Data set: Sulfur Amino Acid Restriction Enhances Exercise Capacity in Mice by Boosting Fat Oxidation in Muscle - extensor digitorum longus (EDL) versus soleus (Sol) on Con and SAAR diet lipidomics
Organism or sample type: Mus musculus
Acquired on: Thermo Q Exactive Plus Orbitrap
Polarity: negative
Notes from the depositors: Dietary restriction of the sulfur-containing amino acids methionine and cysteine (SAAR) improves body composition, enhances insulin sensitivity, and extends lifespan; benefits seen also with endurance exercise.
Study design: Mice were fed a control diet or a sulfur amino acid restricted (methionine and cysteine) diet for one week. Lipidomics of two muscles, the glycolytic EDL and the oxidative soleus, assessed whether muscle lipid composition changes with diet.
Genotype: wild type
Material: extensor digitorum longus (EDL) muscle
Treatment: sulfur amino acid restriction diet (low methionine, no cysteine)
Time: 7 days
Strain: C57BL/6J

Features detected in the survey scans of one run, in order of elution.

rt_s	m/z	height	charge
538	421.187	1.1e4	-
539	309.280	3.8e4	-
539	444.985	2.1e4	-
539	297.171	2.0e4	-
539	512.396	1.7e4	-
539	401.182	1.2e4	-
541	447.065	7.6e4	1
541	225.008	2.1e4	-
541	369.128	1.4e4	-
541	304.935	1.2e4	-
541	510.060	1.2e4	-
542	315.075	5.4e4	-
542	298.046	5.3e4	-
542	488.287	3.9e4	-
542	615.119	3.6e4	1
542	685.397	3.0e4	-
542	299.044	2.8e4	-
542	443.302	1.4e4	-
542	648.954	1.3e4	-
542	210.077	1.2e4	-
542	390.001	9.9e3	-
544	642.139	9.0e4	1
544	314.078	7.1e4	-
544	461.267	4.9e4	1
544	581.140	4.5e4	1
544	595.153	3.9e4	1
544	641.142	2.5e4	-
544	397.333	1.5e4	-
544	721.028	1.4e4	-
544	333.208	1.4e4	-
544	401.241	1.4e4	-
544	385.187	1.2e4	-
545	323.260	3.9e4	-
545	353.232	2.7e4	-
545	367.322	1.9e4	-
545	402.133	1.3e4	-
545	295.191	1.1e4	-
547	462.300	9.7e4	1
547	425.291	1.9e4	-
547	417.323	1.5e4	-
547	565.137	1.1e4	-
547	245.984	1.0e4	-
547	283.416	9.2e3	-
548	289.034	1.3e4	-
548	339.146	1.3e4	-
550	405.268	1.6e4	-
550	220.873	1.4e4	-
550	415.235	1.3e4	-
550	490.995	9.8e3	-
551	664.382	8.3e4	1
551	508.342	5.0e4	1
551	485.397	4.3e4	1
551	448.321	3.9e4	1
551	746.386	2.3e4	-
551	421.187	1.4e4	-
551	280.237	1.3e4	-
553	558.334	3.4e4	-
553	564.331	1.5e4	-
553	469.390	1.4e4	-
553	439.379	1.4e4	-
553	326.270	1.2e4	-
553	211.062	9.8e3	-
554	863.067	2.0e4	-
554	284.232	1.2e4	-
554	454.172	1.0e4	-
556	426.323	1.7e4	-
556	267.161	1.2e4	-
557	731.609	6.7e4	1
557	413.291	2.7e4	-
557	373.011	1.7e4	-
557	461.292	1.7e4	-
557	379.322	1.7e4	-
557	369.265	1.3e4	-
557	434.145	1.3e4	-
557	255.103	1.1e4	-
557	343.250	1.1e4	-
557	405.213	9.3e3	-
559	758.628	6.5e4	-
559	379.189	2.0e4	-
559	437.291	1.7e4	-
559	519.261	1.2e4	-
559	228.161	1.1e4	-
560	358.297	2.9e4	-
560	855.615	1.7e4	-
560	335.260	1.6e4	-
560	445.318	1.4e4	-
560	489.191	1.1e4	-
562	875.583	7.4e4	1
562	705.962	2.0e4	-
562	487.307	1.3e4	-
562	377.182	1.1e4	-
563	437.268	5.8e4	1
563	430.329	4.8e4	-
563	275.202	3.1e4	-
563	203.905	1.8e4	-
563	220.147	1.7e4	-
563	357.265	1.5e4	-
565	427.355	9.1e4	1
565	411.348	5.8e4	1
565	403.310	3.3e4	-
565	395.244	1.5e4	-
565	365.138	1.0e4	-
566	707.959	1.5e4	-
566	329.125	1.2e4	-
566	290.969	9.3e3	-
568	369.301	4.2e4	-
568	451.380	2.7e4	-
568	401.291	2.0e4	-
568	223.020	1.9e4	-
568	261.150	1.4e4	-
568	371.208	1.2e4	-
569	273.186	2.5e4	-
569	449.192	1.2e4	-
569	200.950	1.2e4	-
569	211.062	1.2e4	-
571	285.186	1.1e5	1
571	655.422	8.0e4	1
571	255.176	5.2e4	-
571	367.189	4.9e4	-
571	251.202	4.8e4	-
571	928.556	3.7e4	1
571	695.313	3.6e4	-
571	691.399	3.1e4	-
571	237.165	1.9e4	-
571	711.009	1.9e4	-
571	425.258	1.3e4	-
571	245.067	1.1e4	-
572	349.275	4.2e4	-
572	464.037	3.2e4	-
572	439.164	2.6e4	-
572	279.124	1.4e4	-
572	339.145	1.3e4	-
572	355.177	1.3e4	-
572	455.014	1.2e4	-
572	341.234	1.1e4	-
574	463.208	1.1e5	1
574	460.044	1.0e5	1
574	357.161	8.3e4	1
574	384.180	7.3e4	1
574	395.190	5.6e4	-
574	545.211	5.4e4	-
574	393.205	2.9e4	-
574	627.215	2.5e4	-
574	475.082	2.3e4	-
574	477.082	2.2e4	-
574	521.167	2.1e4	-
574	265.947	1.9e4	-
574	245.895	1.8e4	-
574	375.167	1.5e4	-
574	383.317	1.3e4	-
575	433.332	3.0e4	-
575	585.364	2.1e4	-
575	731.597	1.7e4	-
575	844.599	1.6e4	-
575	443.302	1.5e4	-
575	297.207	1.3e4	-
575	325.129	1.2e4	-
575	208.098	1.2e4	-
577	395.353	4.9e4	1
577	473.312	3.5e4	-
577	384.312	1.9e4	-
577	401.241	1.7e4	-
577	229.970	1.5e4	-
577	369.128	1.4e4	-
577	417.322	1.3e4	-
577	267.160	1.3e4	-
577	427.234	1.2e4	-
578	430.354	5.5e4	-
578	425.364	2.5e4	-
578	541.300	2.2e4	-
578	539.432	2.0e4	-
578	596.393	1.9e4	-
578	383.144	1.1e4	-
580	571.386	3.6e4	1
580	233.191	1.7e4	-
580	412.162	1.7e4	-
581	466.309	6.5e4	-
581	457.317	3.3e4	-
581	559.227	2.9e4	-
581	423.222	1.6e4	-
581	727.641	1.0e4	-
582	427.307	7.7e4	1
582	474.059	6.5e4	1
582	477.226	6.2e4	-
582	409.206	4.2e4	-
582	371.176	3.8e4	-
582	721.564	3.0e4	-
582	509.421	1.9e4	-
582	461.240	1.4e4	-
582	387.166	1.3e4	-
584	555.475	8.6e4	1
584	558.449	6.4e4	-
584	748.585	4.9e4	1
584	531.430	4.6e4	-
584	634.480	2.6e4	-
584	479.256	1.9e4	-
584	325.239	1.4e4	-
585	315.075	8.7e4	-
585	389.291	8.5e4	1
585	716.158	7.4e4	1
